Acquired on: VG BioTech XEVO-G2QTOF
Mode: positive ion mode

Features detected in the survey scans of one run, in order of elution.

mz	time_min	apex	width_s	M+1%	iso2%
1366.575	5.55	6.4e2	1	-	-
1183.929	5.55	4.8e2	2	-	-
1367.616	5.55	7.8e2	1	-	-
1193.956	5.55	7.0e2	1	-	-
586.213	5.55	6.4e2	1	-	-
1005.508	5.55	6.4e2	2	-	-
1367.586	5.55	5.8e2	1	-	-
1205.435	5.56	6.3e2	1	-	-
171.094	5.56	5.3e2	1	-	-
1162.488	5.56	5.5e2	3	-	-
398.131	5.56	5.0e2	1	-	-
505.262	5.56	7.2e2	2	22	-
221.188	5.56	5.8e2	3	-	-
1201.972	5.56	6.9e2	1	-	-
765.367	5.56	5.9e2	1	-	-
548.195	5.56	4.9e2	1	-	-
1184.459	5.57	1.3e3	2	25	-
203.180	5.57	1.1e3	4	-	-
1167.436	5.57	9.0e2	2	23	-
281.154	5.57	8.9e2	2	-	-
1152.469	5.57	5.5e2	1	98	-
201.163	5.57	5.5e2	4	-	-
171.091	5.57	5.4e2	3	-	-
1161.989	5.57	6.0e2	1	-	-
1165.444	5.57	1.6e3	1	59	-
548.202	5.57	5.5e2	3	-	-
443.312	5.57	5.3e2	1	-	-
488.275	5.57	4.8e2	2	-	-
433.236	5.58	9.5e2	3	-	-
1051.459	5.58	5.4e2	1	-	-
1106.498	5.58	5.4e2	1	-	-
1088.495	5.58	5.0e2	3	52	-
1087.469	5.58	1.0e3	1	-	-
203.177	5.58	8.5e2	1	-	-
1166.417	5.58	7.0e2	2	-	-
423.286	5.58	5.5e2	2	-	-
488.265	5.58	4.9e2	3	-	-
1069.475	5.58	8.6e2	2	-	-
275.199	5.58	1.5e3	3	24	-
705.341	5.58	5.0e2	2	-	-
567.222	5.59	6.3e2	1	-	-
586.221	5.59	5.6e2	1	-	-
618.255	5.59	5.9e2	2	-	-
665.293	5.60	9.0e2	1	-	-
317.179	5.60	6.6e2	1	-	-
151.077	5.60	5.4e2	1	-	-
505.270	5.60	5.3e2	1	-	-
283.168	5.60	1.4e3	2	-	-
335.167	5.60	5.7e2	1	-	-
633.399	5.60	1.1e3	1	-	-
665.301	5.60	1.4e3	2	30	17
625.253	5.60	1.1e3	2	34	-
639.195	5.60	5.8e2	1	-	-
639.185	5.60	5.5e2	2	-	-
1069.484	5.61	6.4e2	1	-	-
1103.468	5.61	7.3e2	1	-	-
634.401	5.61	5.6e2	2	38	-
644.271	5.61	5.2e2	2	-	-
633.385	5.61	5.7e2	2	-	-
452.261	5.62	5.1e2	1	-	-
407.294	5.62	4.9e2	1	-	-
661.393	5.62	6.5e2	2	51	-
451.240	5.62	9.1e2	2	-	-
454.270	5.63	8.8e2	1	-	-
643.267	5.63	9.6e2	3	-	-
504.263	5.63	9.1e2	1	47	-
149.132	5.63	6.7e2	3	-	-
1071.499	5.63	1.4e3	3	-	-
478.264	5.63	5.8e2	2	-	-
265.157	5.64	6.6e2	4	-	-
585.224	5.64	8.4e2	1	-	-
267.175	5.64	7.8e2	2	-	-
575.282	5.64	6.5e2	2	-	-
595.238	5.64	1.4e3	4	-	-
643.386	5.64	6.7e2	2	-	-
483.309	5.64	1.6e3	3	-	-
435.252	5.65	1.7e3	1	-	-
1072.504	5.65	8.5e2	2	35	-
506.308	5.65	5.9e2	1	-	-
391.124	5.65	5.3e2	1	-	-
424.295	5.65	6.2e2	2	-	-
158.960	5.65	5.4e2	8	-	-
203.179	5.65	1.4e3	4	-	-
501.320	5.65	5.6e2	2	-	-
503.250	5.65	8.8e2	1	-	-
719.327	5.65	8.6e2	2	-	-
719.345	5.65	6.4e2	1	30	-
221.187	5.66	8.3e2	1	-	-
424.289	5.66	5.9e2	2	-	-
484.315	5.66	4.8e2	3	30	-
435.253	5.66	1.2e3	2	42	19
574.281	5.66	1.0e3	1	-	-
255.211	5.66	7.1e2	3	-	-
534.344	5.66	6.5e2	2	-	-
779.350	5.66	5.5e2	2	64	-
439.290	5.66	6.9e2	1	43	-
661.396	5.66	5.5e2	1	-	-
506.317	5.66	5.3e2	1	-	-
625.257	5.67	6.7e2	1	-	-
576.299	5.67	5.8e2	3	-	-
169.049	5.67	4.8e2	3	-	-
158.963	5.67	5.8e2	1	-	-
277.216	5.67	1.6e3	2	-	-
594.303	5.67	7.3e2	1	-	-
571.186	5.67	6.6e2	3	-	-
1235.582	5.67	1.2e3	1	96	-
533.224	5.67	5.9e2	1	-	-
451.249	5.67	5.7e2	1	-	-
205.070	5.67	1.5e3	4	-	-
127.038	5.67	9.1e2	4	-	-
426.306	5.67	6.2e2	3	28	-
487.263	5.68	5.9e2	2	20	-
391.124	5.68	1.1e3	2	-	-
503.267	5.68	1.0e3	1	-	-
158.003	5.68	5.1e2	5	-	-
1073.522	5.68	8.9e2	1	-	-
409.132	5.68	8.0e2	3	-	-
625.250	5.68	6.6e2	3	-	-
444.323	5.68	7.8e2	2	-	-
486.249	5.68	8.7e2	1	-	-
595.245	5.68	5.1e2	1	-	-
571.196	5.69	4.9e2	1	-	-
471.267	5.69	4.9e2	2	34	-
187.059	5.69	1.2e3	3	-	-
520.300	5.69	5.9e2	1	-	-
733.382	5.69	5.0e2	2	-	-
284.172	5.69	6.2e2	4	-	-
444.318	5.69	8.2e2	3	-	-
520.289	5.70	1.3e3	4	27	-
467.316	5.70	9.8e2	2	-	-
1279.580	5.70	5.0e2	1	-	-
1103.490	5.70	9.3e2	2	53	-
973.518	5.70	7.5e2	3	-	-
541.216	5.70	7.3e2	2	-	-
300.166	5.70	5.4e2	3	-	-
784.401	5.70	1.0e3	0	67	-
439.287	5.70	5.1e2	1	-	-
971.514	5.71	6.3e2	3	-	-
992.530	5.71	4.9e2	3	-	-
549.320	5.71	1.0e3	3	-	-
973.534	5.71	7.8e2	1	-	-
1367.604	5.71	6.4e2	1	-	-
431.228	5.71	5.7e2	1	-	-
467.309	5.71	5.6e2	2	-	-
541.225	5.71	5.1e2	2	-	-
1103.474	5.71	5.0e2	1	-	-
1269.629	5.71	1.3e3	1	-	-
317.175	5.71	1.2e3	3	16	-
265.160	5.71	5.9e2	2	-	-
415.228	5.71	5.5e2	1	-	-
519.325	5.71	5.0e2	1	-	-
532.324	5.72	1.4e3	2	31	-
450.232	5.72	5.9e2	4	-	-
750.379	5.72	8.4e2	3	-	-
253.196	5.72	7.7e2	3	-	-
1087.491	5.72	7.0e2	3	-	-
587.338	5.72	6.3e2	2	-	-
237.166	5.72	6.2e2	2	-	-
187.097	5.72	5.1e2	5	-	-
1251.630	5.72	1.7e3	2	56	46
1270.644	5.72	1.6e3	3	56	-
546.302	5.72	6.1e2	4	-	-
709.390	5.72	5.5e2	2	-	-
1087.465	5.72	5.4e2	2	-	-
1008.546	5.72	5.3e2	2	-	-
653.315	5.72	5.2e2	2	-	-
987.506	5.72	4.8e2	2	-	-
653.333	5.72	1.2e3	3	-	-
281.154	5.72	1.1e3	4	-	-
470.258	5.72	1.1e3	3	-	-
991.546	5.72	9.7e2	2	-	-
519.331	5.72	9.6e2	3	-	-
251.180	5.72	8.1e2	3	-	-
231.049	5.72	7.1e2	4	-	-
973.544	5.72	6.7e2	2	-	-
504.300	5.72	6.3e2	2	-	-
806.353	5.72	5.4e2	3	-	-
273.221	5.74	1.1e3	4	-	-
785.431	5.74	7.8e2	2	-	-
769.411	5.74	5.4e2	2	-	-
501.321	5.74	1.7e3	4	26	-
425.296	5.75	9.9e2	1	-	-
299.166	5.75	8.9e2	1	-	-
504.294	5.75	1.4e3	2	-	-
1269.637	5.75	6.5e2	1	-	-
805.345	5.75	1.2e3	1	-	-
281.152	5.75	8.8e2	2	-	-
253.193	5.75	7.4e2	1	-	-
425.310	5.75	7.5e2	1	-	-
1351.625	5.76	6.8e2	1	-	-
290.087	5.76	5.9e2	3	-	-
989.532	5.76	8.3e2	1	-	-
805.336	5.76	1.3e3	4	-	-
590.265	5.76	6.9e2	2	-	-
672.347	5.76	5.5e2	1	-	-
551.279	5.76	5.0e2	1	-	-
299.162	5.76	5.0e2	1	-	-
805.352	5.77	7.3e2	1	-	-
590.281	5.77	1.1e3	1	-	-
1000.872	5.77	7.0e2	1	-	-
1000.199	5.77	6.2e2	1	-	-
158.962	5.77	5.7e2	5	-	-
805.323	5.77	5.3e2	1	-	-
111.020	5.77	7.9e2	2	-	-
201.165	5.77	5.7e2	2	-	-
595.289	5.78	5.0e2	1	29	-
285.185	5.78	4.8e2	1	-	-
548.332	5.78	5.2e2	1	-	-
447.210	5.78	4.9e2	1	-	-
459.309	5.78	1.1e3	1	-	-
583.221	5.78	6.7e2	3	-	-
465.228	5.78	1.4e3	2	31	-
267.174	5.78	9.5e2	3	-	-
1352.601	5.79	5.6e2	1	-	-
447.217	5.79	5.5e2	2	-	-
467.240	5.79	8.8e2	1	34	-
171.101	5.79	6.7e2	2	-	-
1334.615	5.79	6.3e2	2	47	-
1087.487	5.79	1.2e3	2	46	-
449.231	5.79	6.5e2	1	-	-
1085.479	5.80	8.9e2	1	-	-
459.312	5.80	6.7e2	2	-	-
1073.489	5.80	5.4e2	1	-	-
1333.602	5.80	8.3e2	3	54	35
570.232	5.80	7.2e2	1	-	-
999.469	5.80	5.2e2	1	-	-
1152.469	5.80	1.1e3	1	-	-
1088.500	5.80	8.9e2	2	-	-
434.241	5.80	8.5e2	2	-	-
171.096	5.80	6.1e2	1	-	-
1098.442	5.80	5.2e2	1	-	-
1087.510	5.81	1.1e3	1	-	-
766.375	5.81	7.8e2	2	-	-
449.231	5.81	6.8e2	2	39	-
1086.488	5.81	5.9e2	2	-	-
283.170	5.81	1.4e3	1	-	-
513.195	5.81	1.1e3	2	-	-
1351.614	5.81	1.2e3	1	-	-
1134.428	5.81	8.2e2	1	-	-
1349.599	5.81	5.9e2	1	-	-
1072.523	5.81	1.7e3	2	-	-
767.392	5.81	8.9e2	3	-	-
765.371	5.81	1.6e3	3	-	-
973.523	5.81	6.7e2	1	-	-
705.348	5.81	1.4e3	3	-	-
397.214	5.81	5.6e2	2	-	-
551.217	5.82	8.5e2	2	-	-
126.100	5.82	6.3e2	2	-	-
485.258	5.82	5.2e2	1	-	-
471.275	5.82	7.3e2	1	-	-
999.445	5.82	6.1e2	1	-	-
767.401	5.82	5.3e2	1	-	-
1135.481	5.82	5.1e2	1	-	-
612.282	5.82	4.9e2	1	-	-
602.265	5.82	8.5e2	3	-	-
1116.441	5.82	7.0e2	1	-	-
467.239	5.82	6.3e2	3	-	-
919.507	5.82	5.0e2	1	-	-
265.160	5.83	1.1e3	2	-	-
1169.966	5.83	8.2e2	5	-	-
937.515	5.83	7.6e2	1	-	-
1097.426	5.83	1.1e3	4	-	-
1115.441	5.83	9.5e2	3	-	-
551.224	5.83	8.2e2	1	-	-
999.472	5.83	7.6e2	1	-	-
382.139	5.83	7.5e2	2	42	-
1037.458	5.83	6.8e2	1	-	-
973.551	5.83	6.2e2	1	-	-
570.230	5.83	1.3e3	2	-	-
1092.521	5.83	1.1e3	2	-	-
1056.496	5.83	6.4e2	3	-	-
453.259	5.83	6.0e2	1	-	-
1173.484	5.83	8.9e2	2	-	-
1352.640	5.83	6.0e2	1	-	-
1351.618	5.83	9.2e2	3	-	-
488.274	5.84	1.6e3	2	-	-
937.502	5.84	9.4e2	1	-	-
999.436	5.84	6.1e2	1	-	-
1115.411	5.84	5.3e2	1	-	-
1349.594	5.84	4.9e2	1	75	-
1135.455	5.84	1.2e3	4	43	-
974.537	5.84	7.7e2	2	48	-
442.310	5.84	5.9e2	1	-	-
1087.493	5.84	5.1e2	1	-	-
735.308	5.84	1.4e3	5	-	-
955.521	5.84	9.3e2	3	-	-
1037.503	5.84	6.4e2	2	-	-
1098.418	5.84	5.3e2	1	-	-
1173.445	5.84	5.2e2	2	-	-
1055.525	5.84	6.3e2	1	-	-
1019.468	5.84	5.1e2	2	-	-
171.091	5.84	7.8e2	2	-	-
1115.462	5.84	5.2e2	2	111	-
1333.628	5.84	4.9e2	1	-	-
736.308	5.85	6.4e2	3	25	-
938.513	5.85	5.6e2	4	-	-
319.191	5.85	1.2e3	3	-	-
1092.547	5.85	5.6e2	1	-	-
956.514	5.85	5.4e2	2	-	-
612.288	5.85	5.1e2	3	-	-
973.531	5.85	1.2e3	3	-	-
1115.430	5.85	9.2e2	1	-	-
513.192	5.85	9.7e2	2	25	-
151.075	5.85	7.9e2	8	-	-
382.137	5.85	7.7e2	3	-	-
955.508	5.85	5.3e2	1	-	-
1092.511	5.85	1.2e3	4	28	-
1351.596	5.85	6.5e2	1	-	-
1055.492	5.86	1.7e3	5	-	-
623.197	5.86	6.5e2	1	-	-
974.551	5.86	5.4e2	1	-	-
107.085	5.86	7.0e2	4	-	-
1413.102	5.86	6.1e2	1	93	-
956.533	5.86	5.4e2	1	-	-
1136.437	5.86	4.9e2	1	-	-
471.263	5.86	5.9e2	1	-	-
1017.475	5.86	1.2e3	1	-	-
974.533	5.86	6.0e2	3	-	-
551.228	5.87	5.8e2	1	-	-
1115.435	5.87	5.7e2	1	-	-
382.141	5.87	7.4e2	1	-	-
736.317	5.87	4.8e2	1	43	-
1074.509	5.87	1.6e3	1	-	-
423.294	5.87	5.3e2	1	-	-
570.230	5.87	1.2e3	3	-	-
1135.440	5.87	1.1e3	2	-	-
1037.468	5.87	5.9e2	1	-	-
284.175	5.88	7.4e2	1	-	-
574.289	5.88	5.3e2	1	28	-
1075.502	5.88	5.9e2	2	-	-
171.087	5.88	5.8e2	4	-	-
735.296	5.88	8.0e2	2	45	-
431.226	5.88	6.7e2	1	-	-
513.201	5.88	4.9e2	1	-	-
532.329	5.88	8.6e2	4	-	-
431.221	5.88	7.8e2	3	-	-
124.083	5.88	6.7e2	3	-	-
467.237	5.88	5.8e2	1	-	-
423.289	5.89	6.1e2	1	40	-
1017.455	5.89	6.5e2	2	-	-
973.520	5.89	6.5e2	1	-	-
574.283	5.89	4.8e2	1	-	-
1075.521	5.89	9.4e2	2	-	-
467.245	5.89	6.3e2	0	-	-
439.277	5.89	5.8e2	1	-	-
407.297	5.89	5.4e2	2	-	-
435.252	5.89	9.3e2	4	-	-
1055.509	5.89	7.7e2	1	-	-
452.265	5.89	5.3e2	1	-	-
1133.465	5.90	1.1e3	1	-	-
504.293	5.90	6.6e2	3	42	-
151.077	5.90	6.6e2	2	-	-
623.196	5.90	6.5e2	2	-	-
1092.536	5.90	5.9e2	3	-	-
267.168	5.90	4.8e2	1	-	-
471.272	5.90	1.4e3	4	-	-
1054.473	5.90	9.6e2	0	-	-
602.264	5.90	8.0e2	5	-	-
267.174	5.90	6.8e2	1	23	-
630.294	5.90	6.2e2	4	29	-
453.262	5.90	1.2e3	6	32	-
532.319	5.90	9.1e2	1	-	-
1172.435	5.90	5.9e2	1	-	-
1017.474	5.91	5.8e2	2	-	-
301.180	5.91	1.7e3	7	18	-
441.300	5.91	7.9e2	4	-	-
467.241	5.91	6.2e2	1	-	-
504.298	5.91	5.1e2	1	-	-
309.184	5.92	4.9e2	1	-	-
532.336	5.92	8.1e2	2	-	-
1055.471	5.93	5.3e2	1	-	-
1074.534	5.93	5.6e2	1	36	-
1053.514	5.93	9.2e2	1	-	-
433.231	5.93	1.0e3	1	-	-
1073.491	5.93	6.4e2	1	-	-
470.259	5.94	1.1e3	1	-	-
327.194	5.94	9.2e2	2	-	-
549.216	5.94	1.4e3	2	-	-
471.269	5.94	5.3e2	1	-	-
267.178	5.95	5.5e2	1	-	-
279.230	5.95	6.8e2	1	-	-
485.259	5.95	5.6e2	1	-	-
470.263	5.95	1.0e3	2	-	-
1171.458	5.95	7.0e2	1	-	-
327.197	5.95	5.6e2	1	28	-
265.159	5.96	1.2e3	3	-	-
453.267	5.96	6.0e2	2	-	-
504.292	5.96	5.3e2	3	-	-
451.238	5.97	9.2e2	1	-	-
203.179	5.97	7.7e2	4	-	-
284.172	5.97	7.0e2	2	-	-
601.301	5.97	5.2e2	3	-	-
502.283	5.97	9.5e2	2	-	-
531.315	5.97	6.1e2	1	-	-
267.174	5.97	5.2e2	2	31	-
574.275	5.97	6.0e2	2	-	-
600.314	5.97	5.5e2	1	-	-
574.285	5.98	6.5e2	2	-	-
600.297	5.98	1.4e3	3	-	-
471.275	5.98	5.6e2	2	-	-
